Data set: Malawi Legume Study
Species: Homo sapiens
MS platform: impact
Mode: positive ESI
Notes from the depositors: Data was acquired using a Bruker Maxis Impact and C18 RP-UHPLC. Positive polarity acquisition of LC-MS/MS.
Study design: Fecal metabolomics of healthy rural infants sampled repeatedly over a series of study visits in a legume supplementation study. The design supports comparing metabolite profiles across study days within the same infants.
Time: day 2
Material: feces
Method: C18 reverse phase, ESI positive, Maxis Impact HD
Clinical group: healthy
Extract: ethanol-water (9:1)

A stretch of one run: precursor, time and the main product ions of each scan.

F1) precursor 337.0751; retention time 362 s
(162.056, 1000);
(321.120, 865);
(158.929, 811);
(196.058, 811);
(237.973, 784);
(224.128, 757);
(274.959, 757);
(277.031, 757);
(324.035, 703);
(184.985, 649);
(170.106, 622);
(291.868, 622);
(119.089, 595);
(159.975, 595);
(269.995, 595);
(177.160, 568);
(335.244, 568);
(172.108, 541);
(175.037, 541);
(233.913, 541);
(250.985, 541);
(318.937, 514);
(281.063, 487);
(326.910, 432);
(335.210, 432)

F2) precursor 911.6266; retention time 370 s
(911.627, 1000);
(104.106, 152);
(384.724, 128);
(349.043, 125);
(300.070, 122);
(808.930, 104);
(711.667, 99);
(902.921, 99);
(228.107, 96);
(175.035, 90);
(595.067, 90);
(907.512, 90);
(896.997, 87);
(168.946, 81);
(833.010, 72);
(266.242, 69);
(477.092, 69);
(803.039, 69);
(852.068, 69);
(337.113, 66);
(867.016, 66);
(120.082, 63);
(204.086, 63);
(281.984, 63);
(517.000, 63);
(793.879, 63);
(294.941, 60);
(698.990, 60);
(839.972, 60);
(629.486, 57);
(654.895, 57);
(706.911, 57);
(840.961, 57);
(848.988, 57);
(869.085, 57);
(871.227, 57)

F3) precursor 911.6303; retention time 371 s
(911.630, 1000);
(445.918, 79);
(908.644, 67);
(475.204, 66);
(885.622, 62);
(281.043, 60);
(572.164, 60);
(709.641, 60);
(323.033, 54);
(486.759, 54);
(781.616, 54);
(251.890, 52);
(842.992, 52);
(847.115, 52);
(115.961, 47);
(281.006, 47);
(758.015, 45);
(771.096, 45);
(790.303, 45);
(118.000, 43);
(163.078, 43);
(658.788, 43);
(779.755, 43);
(117.088, 41);
(119.086, 41);
(162.948, 41);
(184.070, 41);
(859.540, 41);
(136.922, 39);
(556.979, 39);
(311.071, 37);
(336.149, 37);
(582.015, 37);
(839.312, 37);
(907.285, 37);
(438.208, 36)

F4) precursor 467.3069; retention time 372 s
(467.313, 1000);
(464.809, 149);
(464.313, 123);
(395.127, 97);
(89.059, 92);
(363.864, 92);
(414.743, 89);
(262.930, 86);
(408.007, 86);
(374.970, 83);
(111.045, 80);
(313.285, 80);
(118.919, 75);
(244.207, 75);
(385.922, 75);
(430.725, 75);
(456.758, 75);
(402.710, 72);
(107.050, 66);
(117.093, 66);
(185.042, 66);
(329.124, 66);
(427.065, 66);
(186.123, 63);
(317.004, 63);
(355.209, 63);
(375.378, 63);
(449.748, 63);
(405.229, 60);
(428.070, 60);
(445.992, 60);
(447.221, 60);
(465.737, 60);
(305.138, 57);
(351.049, 57);
(424.978, 57)

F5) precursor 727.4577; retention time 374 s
(727.459, 1000);
(331.170, 99);
(130.077, 67);
(705.175, 61);
(238.780, 60);
(475.226, 60);
(700.576, 60);
(283.868, 56);
(411.230, 56);
(537.073, 56);
(104.108, 54);
(343.118, 52);
(450.725, 52);
(621.819, 52);
(686.378, 52);
(227.130, 50);
(404.986, 48);
(450.210, 48);
(504.742, 46);
(585.408, 46);
(639.846, 46);
(294.129, 44);
(681.943, 44);
(326.858, 42);
(394.178, 42);
(658.484, 42);
(679.204, 42);
(236.994, 40);
(340.079, 40);
(405.218, 40);
(510.253, 40);
(525.112, 40);
(293.210, 38);
(582.022, 38);
(243.059, 36);
(298.894, 36)

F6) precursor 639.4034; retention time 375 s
(639.407, 1000);
(586.175, 72);
(185.082, 67);
(210.971, 59);
(604.958, 57);
(230.113, 53);
(257.219, 53);
(417.269, 53);
(550.130, 51);
(595.984, 51);
(339.289, 49);
(619.265, 49);
(308.240, 47);
(335.159, 47);
(375.083, 43);
(498.969, 43);
(511.200, 43);
(559.640, 43);
(637.422, 43);
(167.083, 41);
(553.301, 41);
(186.092, 39);
(244.130, 39);
(368.310, 39);
(375.207, 39);
(491.976, 39);
(451.340, 37);
(480.984, 37);
(554.318, 37);
(584.113, 37);
(618.409, 37);
(489.324, 35);
(496.250, 35);
(497.994, 35);
(501.259, 35);
(539.278, 35)

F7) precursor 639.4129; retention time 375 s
(639.407, 1000);
(357.231, 55);
(549.519, 38);
(240.899, 32);
(533.510, 31);
(454.849, 30);
(614.280, 30);
(220.041, 29);
(142.019, 28);
(142.061, 28);
(280.943, 28);
(484.839, 27);
(133.099, 26);
(586.469, 26);
(609.021, 26);
(590.322, 25);
(98.980, 24);
(155.072, 24);
(256.056, 24);
(590.995, 24);
(373.964, 23);
(187.887, 22);
(282.020, 22);
(451.156, 22);
(618.042, 22);
(619.441, 22);
(622.220, 22);
(112.119, 21);
(186.088, 21);
(609.173, 21);
(635.494, 21);
(122.061, 20);
(580.192, 20);
(502.865, 19);
(554.285, 19);
(608.376, 19)

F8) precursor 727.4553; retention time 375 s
(727.461, 1000);
(200.104, 62);
(232.977, 53);
(523.753, 52);
(219.118, 41);
(560.420, 40);
(617.245, 40);
(677.487, 40);
(408.960, 39);
(171.059, 36);
(210.898, 34);
(375.020, 34);
(375.199, 34);
(464.258, 34);
(473.213, 34);
(520.309, 34);
(171.080, 33);
(415.154, 33);
(434.006, 33);
(554.336, 33);
(660.231, 33);
(413.155, 31);
(641.232, 31);
(641.336, 31);
(232.936, 30);
(411.849, 30);
(442.821, 30);
(546.008, 30);
(676.948, 30);
(711.982, 30);
(227.129, 28);
(476.951, 28);
(393.978, 27);
(521.212, 27);
(434.865, 25);
(669.214, 25)

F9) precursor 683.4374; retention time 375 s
(683.434, 1000);
(361.015, 42);
(286.074, 39);
(299.161, 39);
(539.507, 35);
(622.020, 34);
(301.174, 33);
(527.259, 33);
(598.343, 32);
(242.285, 30);
(387.026, 30);
(435.200, 29);
(597.331, 29);
(681.512, 29);
(612.353, 28);
(634.834, 28);
(244.120, 27);
(331.163, 27);
(363.154, 26);
(645.913, 26);
(315.182, 25);
(321.153, 25);
(494.320, 25);
(291.018, 24);
(389.227, 24);
(635.881, 24);
(637.021, 24);
(674.333, 24);
(456.898, 22);
(540.518, 22);
(116.070, 21);
(601.220, 21);
(635.602, 21);
(680.541, 21);
(246.189, 20);
(312.868, 20)

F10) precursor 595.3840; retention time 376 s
(595.384, 1000);
(415.218, 87);
(283.020, 56);
(427.273, 52);
(516.242, 52);
(510.283, 50);
(142.055, 47);
(564.044, 44);
(276.000, 43);
(465.191, 43);
(519.980, 43);
(244.890, 41);
(559.126, 41);
(213.053, 40);
(519.405, 40);
(179.074, 37);
(339.298, 37);
(345.178, 37);
(550.039, 37);
(187.026, 34);
(451.804, 34);
(158.988, 33);
(438.201, 33);
(524.426, 31);
(537.301, 31);
(550.195, 31);
(166.902, 30);
(268.143, 28);
(301.260, 28);
(308.306, 28);
(552.985, 28);
(313.274, 27);
(585.392, 27);
(404.910, 24);
(578.328, 24);
(592.398, 24)

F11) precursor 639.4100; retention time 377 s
(639.410, 1000);
(217.017, 92);
(148.060, 85);
(220.040, 82);
(264.252, 82);
(432.980, 82);
(583.365, 82);
(637.330, 82);
(199.101, 73);
(242.942, 68);
(494.188, 68);
(551.838, 65);
(591.952, 65);
(407.197, 63);
(518.324, 63);
(97.093, 61);
(276.125, 61);
(362.932, 61);
(190.099, 58);
(312.256, 58);
(613.033, 58);
(248.047, 56);
(347.219, 56);
(511.000, 56);
(584.481, 56);
(586.925, 56);
(146.098, 53);
(228.987, 53);
(381.238, 53);
(408.109, 53);
(489.976, 53);
(212.092, 51);
(271.157, 51);
(356.159, 51);
(552.214, 51);
(151.108, 48)

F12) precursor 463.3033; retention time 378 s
(463.307, 1000);
(234.949, 39);
(156.073, 35);
(151.116, 34);
(338.931, 33);
(272.077, 32);
(299.068, 32);
(155.015, 30);
(265.013, 30);
(293.305, 29);
(200.107, 28);
(378.181, 28);
(133.971, 27);
(215.141, 24);
(235.083, 24);
(337.160, 24);
(391.007, 24);
(290.116, 23);
(176.993, 22);
(103.049, 21);
(216.949, 21);
(246.057, 21);
(319.050, 21);
(400.804, 21);
(260.235, 20);
(417.197, 20);
(410.871, 19);
(412.285, 19);
(210.223, 18);
(258.085, 18);
(293.215, 18);
(327.290, 18);
(458.284, 18);
(345.053, 17);
(439.530, 17);
(443.247, 17)

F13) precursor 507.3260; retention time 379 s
(507.332, 1000);
(142.026, 189);
(149.132, 85);
(431.038, 80);
(184.066, 76);
(99.043, 73);
(390.822, 73);
(487.116, 69);
(133.086, 67);
(357.222, 67);
(364.774, 67);
(429.338, 67);
(200.105, 60);
(421.211, 60);
(195.011, 58);
(380.037, 58);
(251.129, 56);
(377.247, 56);
(441.979, 56);
(453.995, 56);
(483.751, 56);
(159.119, 51);
(340.221, 51);
(369.336, 51);
(161.002, 49);
(253.954, 49);
(375.001, 49);
(424.929, 49);
(436.247, 49);
(136.094, 47);
(455.690, 47);
(462.993, 45);
(460.064, 42);
(246.980, 40);
(367.331, 40);
(463.985, 40)

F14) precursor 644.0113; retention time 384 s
(644.014, 1000);
(642.429, 106);
(614.541, 103);
(136.921, 91);
(237.997, 91);
(605.316, 85);
(274.074, 82);
(342.299, 79);
(142.982, 73);
(624.050, 70);
(176.089, 67);
(446.808, 67);
(506.897, 67);
(163.004, 64);
(179.015, 64);
(448.688, 64);
(629.072, 64);
(158.965, 61);
(235.060, 61);
(346.912, 61);
(400.289, 61);
(433.210, 61);
(490.491, 61);
(539.131, 61);
(615.158, 61);
(214.027, 58);
(513.299, 58);
(322.225, 55);
(623.033, 55);
(471.218, 52);
(606.374, 52);
(619.191, 52);
(626.517, 52);
(154.885, 49);
(269.104, 49);
(371.034, 49)

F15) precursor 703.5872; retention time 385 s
(184.074, 1000);
(644.005, 193);
(566.552, 126);
(688.033, 123);
(322.303, 98);
(188.076, 93);
(177.022, 80);
(341.318, 77);
(617.229, 77);
(248.953, 75);
(700.369, 75);
(83.086, 72);
(184.027, 72);
(254.222, 72);
(274.030, 72);
(309.191, 72);
(371.074, 72);
(645.037, 72);
(291.025, 67);
(328.331, 67);
(268.058, 64);
(658.498, 64);
(125.000, 62);
(308.301, 62);
(621.342, 62);
(629.555, 62);
(166.913, 59);
(475.030, 57);
(614.753, 57);
(700.426, 57);
(298.279, 54);
(548.550, 54);
(171.084, 51);
(390.891, 51);
(489.095, 51);
(495.045, 49)

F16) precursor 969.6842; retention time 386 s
(969.673, 1000);
(242.083, 131);
(965.686, 118);
(949.048, 108);
(579.237, 101);
(286.033, 94);
(854.993, 94);
(882.826, 94);
(913.854, 94);
(325.159, 88);
(857.449, 88);
(319.231, 81);
(394.852, 81);
(421.325, 81);
(628.307, 81);
(785.655, 81);
(924.930, 81);
(838.457, 77);
(955.699, 77);
(968.090, 77);
(396.967, 74);
(911.927, 74);
(921.739, 74);
(265.270, 71);
(452.922, 71);
(481.049, 71);
(579.201, 71);
(727.546, 71);
(967.653, 71);
(126.952, 67);
(191.042, 67);
(921.056, 67);
(181.994, 64);
(282.216, 64);
(882.980, 64);
(912.520, 64)

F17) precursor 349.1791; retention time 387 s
(349.180, 1000);
(333.267, 114);
(347.250, 110);
(307.920, 97);
(298.312, 93);
(339.179, 93);
(102.057, 76);
(124.938, 76);
(192.888, 72);
(148.979, 69);
(158.927, 69);
(212.917, 69);
(240.914, 69);
(268.059, 69);
(278.860, 69);
(222.965, 65);
(95.082, 62);
(233.015, 55)

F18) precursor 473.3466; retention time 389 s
(473.346, 1000);
(468.483, 128);
(384.025, 92);
(260.090, 85);
(338.959, 82);
(423.912, 73);
(451.753, 73);
(308.845, 68);
(466.925, 68);
(403.207, 63);
(428.897, 58);
(193.158, 56);
(286.249, 56);
(319.063, 56);
(425.038, 56);
(322.997, 53);
(305.107, 51);
(318.872, 51);
(337.213, 51);
(406.271, 51);
(417.256, 51);
(430.052, 51);
(117.092, 48);
(251.046, 48);
(283.060, 48);
(334.136, 48);
(350.881, 48);
(454.669, 48);
(471.470, 48);
(314.274, 46);
(254.935, 44);
(432.971, 44);
(453.215, 41);
(381.009, 39);
(404.223, 39)

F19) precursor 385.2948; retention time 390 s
(385.293, 1000);
(260.113, 110);
(280.220, 110);
(204.062, 104);
(284.112, 104);
(207.134, 97);
(291.066, 94);
(237.016, 91);
(117.096, 88);
(312.385, 81);
(367.777, 81);
(226.898, 75);
(360.957, 75);
(378.352, 75);
(212.937, 65);
(255.114, 65);
(383.340, 65);
(321.222, 58);
(383.277, 55)

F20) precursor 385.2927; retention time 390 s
(385.292, 1000);
(282.854, 85);
(244.237, 79);
(147.041, 74);
(325.092, 70);
(333.242, 70);
(100.007, 63);
(84.073, 61);
(97.096, 61);
(287.172, 61);
(136.933, 59);
(181.084, 59);
(184.163, 57);
(203.099, 57);
(267.986, 57);
(174.978, 55);
(283.154, 55);
(235.932, 52);
(290.290, 52);
(362.963, 50);
(368.254, 50);
(270.161, 48);
(109.098, 44);
(272.961, 44);
(304.879, 44);
(347.300, 44);
(345.850, 41);
(351.224, 41);
(297.303, 39);
(145.087, 37);
(231.096, 37);
(111.119, 35);
(325.285, 35);
(331.238, 35)

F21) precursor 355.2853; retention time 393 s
(313.299, 1000);
(292.314, 721);
(234.110, 688);
(105.034, 672);
(79.028, 574);
(331.302, 574);
(353.162, 492);
(212.854, 443);
(297.933, 443);
(314.180, 443);
(184.069, 393);
(287.903, 361);
(117.073, 344);
(283.112, 344);
(330.160, 344);
(165.009, 328);
(309.337, 328);
(332.985, 328);
(247.085, 311);
(305.857, 311);
(331.207, 295);
(353.227, 295);
(294.315, 279);
(85.102, 262);
(167.070, 262);
(353.286, 262)

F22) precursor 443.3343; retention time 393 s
(443.335, 1000);
(303.725, 73);
(308.367, 67);
(144.901, 60);
(423.226, 58);
(177.012, 56);
(373.112, 54);
(389.761, 54);
(302.306, 50);
(309.162, 50);
(180.961, 46);
(371.293, 46);
(440.903, 46);
(147.080, 44);
(351.177, 44);
(392.836, 44);
(345.034, 40);
(164.929, 38);
(186.015, 38);
(370.347, 38);
(425.436, 38);
(232.068, 36);
(134.929, 32)

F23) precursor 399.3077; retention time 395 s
(101.071, 1000);
(376.999, 842);
(356.266, 702);
(378.996, 632);
(377.989, 614);
(295.988, 597);
(376.155, 597);
(381.238, 544);
(258.005, 509);
(114.963, 474);
(269.024, 474);
(199.066, 456);
(325.983, 456);
(356.984, 439);
(397.229, 439);
(260.160, 404);
(369.966, 404);
(151.977, 386);
(262.926, 351);
(329.808, 351);
(376.022, 351);
(397.381, 351);
(214.950, 333);
(330.973, 333);
(336.262, 333);
(363.139, 333);
(393.996, 333);
(206.985, 298);
(215.065, 298);
(212.905, 281);
(355.216, 281)

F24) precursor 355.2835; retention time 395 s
(355.279, 1000);
(147.119, 154);
(275.157, 117);
(312.806, 96);
(176.895, 93);
(95.016, 82);
(338.341, 80);
(177.003, 77);
(247.089, 74);
(104.098, 72);
(332.318, 72);
(80.948, 66);
(88.038, 66);
(171.957, 66);
(117.074, 64);
(331.297, 64);
(79.022, 56);
(101.094, 56);
(171.066, 56);
(121.066, 53);
(185.959, 53);
(223.011, 53);
(184.085, 50);
(303.974, 50);
(353.228, 48);
(333.939, 42)

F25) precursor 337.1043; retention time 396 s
(337.107, 1000);
(259.133, 66);
(262.102, 62);
(249.041, 57);
(74.931, 55);
(208.935, 53);
(249.858, 51);
(319.201, 51);
(136.930, 49);
(301.284, 49);
(190.897, 45);
(267.986, 43);
(270.974, 43);
(213.115, 40);
(335.225, 38);
(295.161, 36)

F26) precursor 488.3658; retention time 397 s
(488.365, 1000);
(313.270, 605);
(463.216, 264);
(485.326, 256);
(388.209, 248);
(404.082, 248);
(299.672, 240);
(367.179, 233);
(448.235, 225);
(452.232, 225);
(147.112, 217);
(393.240, 217);
(481.211, 209);
(240.232, 202);
(441.297, 202);
(245.996, 194);
(117.010, 178);
(273.146, 178);
(289.925, 178);
(419.179, 178);
(377.143, 171);
(448.417, 171);
(255.058, 163);
(440.108, 163);
(158.965, 147);
(270.291, 147);
(467.354, 147);
(443.025, 140);
(453.253, 140);
(264.243, 132);
(284.186, 132);
(366.204, 132);
(393.958, 132);
(439.848, 132);
(195.006, 124);
(439.181, 124)

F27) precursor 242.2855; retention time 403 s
(242.287, 1000);
(85.099, 228);
(121.102, 69);
(206.929, 64);
(86.105, 61);
(219.038, 61);
(212.151, 58)

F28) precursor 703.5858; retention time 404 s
(184.073, 1000);
(703.579, 234);
(566.547, 124);
(185.081, 64);
(567.560, 51);
(644.018, 49);
(125.000, 46);
(136.009, 43);
(201.890, 43);
(594.862, 43);
(523.146, 42);
(207.998, 40);
(495.819, 40);
(414.235, 39);
(298.329, 38);
(700.349, 38);
(659.141, 37);
(135.080, 35);
(524.251, 35);
(548.544, 34);
(645.996, 34);
(188.085, 33);
(87.048, 32);
(335.195, 32);
(479.308, 30);
(601.130, 30);
(582.169, 29);
(701.009, 28);
(111.969, 27);
(339.276, 27);
(573.273, 27);
(614.176, 27);
(226.986, 25);
(276.870, 25);
(348.030, 25);
(656.082, 25)

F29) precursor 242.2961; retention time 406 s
(173.964, 1000);
(140.997, 914);
(238.027, 828);
(162.965, 743);
(166.081, 743);
(202.123, 514)

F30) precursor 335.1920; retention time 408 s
(333.152, 1000);
(279.737, 896);
(239.021, 813);
(151.100, 542);
(185.986, 542);
(183.029, 521);
(199.032, 521);
(294.153, 521);
(148.993, 500);
(153.994, 500);
(227.091, 500);
(243.052, 500);
(157.015, 479);
(225.019, 479);
(309.915, 479);
(317.158, 458);
(151.006, 438);
(331.217, 438);
(176.051, 417);
(248.079, 417);
(142.981, 396);
(256.988, 396);
(197.049, 375);
(201.027, 375);
(302.921, 375);
(333.218, 354);
(233.031, 333);
(279.088, 333);
(333.192, 333)
